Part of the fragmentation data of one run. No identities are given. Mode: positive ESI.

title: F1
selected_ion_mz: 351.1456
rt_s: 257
mz: [333.136, 189.005, 351.146, 174.990, 185.010, 203.022, 131.000, 140.984, 155.000, 143.000, 199.027, 169.016, 177.021, 167.000]
ab: [100, 58, 42, 42, 28, 24, 24, 21, 21, 20, 20, 17, 17, 14]

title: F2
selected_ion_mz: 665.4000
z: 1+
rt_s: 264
mz: [62.983, 355.185, 337.174, 268.142, 227.102, 116.992, 257.113, 217.082, 103.985, 77.970, 228.109, 131.008, 229.082, 267.133]
ab: [100, 90, 36, 16, 14, 13, 13, 10, 10, 9, 8, 8, 8, 6]

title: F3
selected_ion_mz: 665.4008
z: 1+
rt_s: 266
mz: [62.983, 355.187, 337.176, 269.114, 229.083, 257.113, 329.683]
ab: [100, 61, 25, 15, 13, 11, 3]

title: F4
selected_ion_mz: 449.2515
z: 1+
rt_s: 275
mz: [449.249, 211.058, 362.206, 138.029, 322.174, 403.209, 321.167, 431.240, 198.050, 155.031, 253.104, 181.048, 139.036, 79.016]
ab: [100, 75, 65, 58, 55, 44, 23, 11, 10, 10, 10, 10, 9, 8]

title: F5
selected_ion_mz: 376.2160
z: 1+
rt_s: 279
mz: [335.188, 317.180, 353.203, 335.152, 282.703, 226.772, 277.028, 72.918]
ab: [100, 40, 32, 21, 4, 4, 4, 4]

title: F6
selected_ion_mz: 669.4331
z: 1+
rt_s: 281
mz: [357.202, 228.110, 62.983, 227.102, 77.970, 245.112, 116.993, 131.008, 103.985, 173.055, 339.193, 145.025, 257.113, 89.970]
ab: [100, 82, 37, 22, 20, 19, 18, 17, 16, 11, 11, 10, 7, 6]

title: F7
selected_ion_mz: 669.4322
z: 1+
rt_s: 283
mz: [62.983, 357.202, 339.192, 269.113, 257.112]
ab: [100, 56, 27, 17, 15]

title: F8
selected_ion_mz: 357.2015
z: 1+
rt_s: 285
mz: [229.081, 62.983, 357.203, 339.191, 116.993, 217.083, 69.071]
ab: [100, 21, 11, 8, 5, 3, 3]

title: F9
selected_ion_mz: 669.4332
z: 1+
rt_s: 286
mz: [229.081, 357.201, 62.983, 339.192, 217.082]
ab: [100, 44, 25, 9, 7]

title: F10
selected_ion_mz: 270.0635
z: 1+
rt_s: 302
mz: [247.047, 265.058, 116.985, 158.995, 174.990, 131.000, 173.011, 161.011, 270.064, 134.995, 143.000, 189.005, 177.006, 144.979]
ab: [100, 65, 57, 52, 31, 29, 23, 13, 11, 10, 10, 9, 8, 6]

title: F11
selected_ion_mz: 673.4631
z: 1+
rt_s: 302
mz: [359.217, 103.985, 62.983, 341.206, 217.081, 145.024, 188.079, 77.970, 116.992, 131.008, 61.975, 187.071, 378.023, 377.982]
ab: [100, 41, 33, 30, 27, 16, 12, 12, 9, 8, 8, 3, 3, 3]

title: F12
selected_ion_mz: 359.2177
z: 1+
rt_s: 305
mz: [229.082, 62.983, 341.208, 359.219, 217.081, 159.040]
ab: [100, 56, 22, 16, 11, 4]

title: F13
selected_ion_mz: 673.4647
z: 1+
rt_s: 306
mz: [229.082, 359.218, 62.983, 341.207, 217.082]
ab: [100, 85, 64, 24, 17]

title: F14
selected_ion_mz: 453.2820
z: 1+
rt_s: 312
mz: [453.281, 138.029, 211.058, 198.050, 311.147, 79.016, 181.046, 378.022, 435.272, 139.037, 414.832, 182.971, 230.040, 71.014]
ab: [100, 65, 40, 28, 9, 9, 8, 7, 6, 6, 5, 4, 4, 3]

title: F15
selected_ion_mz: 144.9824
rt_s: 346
mz: [121.967, 100.076, 62.930, 103.956, 100.113, 144.982, 72.045]
ab: [100, 25, 22, 5, 5, 4, 4]

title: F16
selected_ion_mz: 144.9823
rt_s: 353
mz: [121.966, 100.076, 62.930, 103.956, 100.113, 144.982]
ab: [100, 25, 23, 5, 5, 5]

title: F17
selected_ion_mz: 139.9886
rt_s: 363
mz: [116.973, 74.098, 57.936, 114.090, 99.057, 98.962, 139.988]
ab: [100, 52, 19, 8, 7, 4, 4]

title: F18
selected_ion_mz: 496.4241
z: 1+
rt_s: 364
mz: [89.060, 283.175, 133.086, 177.112, 496.422, 479.395]
ab: [100, 72, 47, 11, 8, 6]

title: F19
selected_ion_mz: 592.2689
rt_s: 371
mz: [592.270, 459.219, 533.256, 460.226, 461.234, 519.239, 577.247, 532.247, 433.240, 504.255, 517.226, 492.255, 491.246, 473.239]
ab: [100, 45, 29, 13, 7, 7, 4, 4, 3, 3, 3, 2, 2, 2]

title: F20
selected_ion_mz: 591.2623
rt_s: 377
mz: [591.262, 411.363, 531.241, 81.071, 487.251, 503.247, 429.375, 377.970, 472.231, 209.910, 102.125, 81.968]
ab: [100, 44, 38, 8, 3, 3, 3, 2, 2, 1, 1, 1]

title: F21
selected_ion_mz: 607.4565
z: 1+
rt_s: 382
mz: [607.460, 293.208, 209.115, 195.100, 589.444, 477.319, 365.230, 279.194, 465.319, 293.175, 435.310, 265.179, 91.973, 223.131]
ab: [100, 34, 31, 25, 18, 14, 7, 7, 7, 5, 3, 3, 3, 2]

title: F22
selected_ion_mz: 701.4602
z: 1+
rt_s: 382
mz: [701.461, 613.371, 655.416, 567.333, 503.298, 683.445, 615.385, 351.178, 138.029, 543.325, 211.058, 527.300, 303.156, 247.131]
ab: [100, 77, 24, 22, 21, 18, 11, 10, 10, 9, 9, 9, 8, 8]

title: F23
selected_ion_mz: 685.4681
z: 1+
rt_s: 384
mz: [685.468, 597.374, 667.459, 639.422, 599.391, 573.383, 447.276, 556.377, 557.308, 575.391, 445.255, 558.388, 389.183, 81.071]
ab: [100, 22, 20, 15, 12, 4, 4, 3, 3, 3, 3, 3, 3, 2]

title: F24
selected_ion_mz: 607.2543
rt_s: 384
mz: [607.254, 547.234, 477.318, 435.179, 589.439, 377.984, 579.261, 378.024, 323.138, 403.191, 534.224, 463.215, 407.185, 325.384]
ab: [100, 17, 16, 3, 2, 1, 1, 1, 1, 1, 1, 1, 1, 1]

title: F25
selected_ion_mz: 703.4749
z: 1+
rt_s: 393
mz: [615.386, 703.472, 527.300, 597.375, 89.060, 375.177, 391.245, 503.299, 247.130, 463.267, 573.375, 139.037, 267.122, 477.287]
ab: [100, 58, 43, 28, 23, 20, 20, 20, 12, 10, 9, 8, 8, 8]

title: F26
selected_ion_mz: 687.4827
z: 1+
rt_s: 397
mz: [687.482, 559.362, 599.394, 669.467, 547.365, 81.071, 447.273, 211.059, 95.087, 67.055, 138.029, 319.225, 105.071, 518.362]
ab: [100, 54, 32, 19, 8, 7, 4, 4, 3, 3, 3, 3, 3, 3]

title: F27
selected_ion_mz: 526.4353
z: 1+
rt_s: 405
mz: [89.061, 327.202, 133.087, 526.436, 509.412, 177.112, 57.071, 221.140, 388.400, 87.045, 185.898, 275.886, 81.071, 337.210]
ab: [100, 59, 48, 12, 4, 4, 4, 3, 3, 3, 3, 3, 3, 3]

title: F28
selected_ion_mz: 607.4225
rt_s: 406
mz: [177.055, 547.272, 145.029, 460.226, 461.236, 589.409, 117.034, 433.243]
ab: [100, 41, 41, 10, 8, 8, 6, 5]

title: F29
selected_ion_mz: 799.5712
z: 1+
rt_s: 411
mz: [799.571, 583.431, 683.487, 667.497, 483.344, 91.973, 261.147, 273.183, 273.300, 95.086, 767.544, 296.000, 526.195, 122.009]
ab: [100, 17, 14, 6, 6, 6, 6, 4, 4, 4, 4, 4, 4, 4]

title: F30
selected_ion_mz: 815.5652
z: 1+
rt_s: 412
mz: [815.564, 483.346, 699.476, 567.403, 599.430, 583.442, 683.479, 261.148, 245.116, 438.405, 499.384, 203.209, 263.746]
ab: [100, 14, 13, 6, 4, 3, 3, 3, 3, 3, 3, 3, 2]

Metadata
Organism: Solanum melongena
Acquired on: Q Exactive
Extract: ethyl acetate (100%)
Material: leaves
Method: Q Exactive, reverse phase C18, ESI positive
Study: sdiv ecometabolomics toydataset
Keywords: ecometabolomics
MassIVE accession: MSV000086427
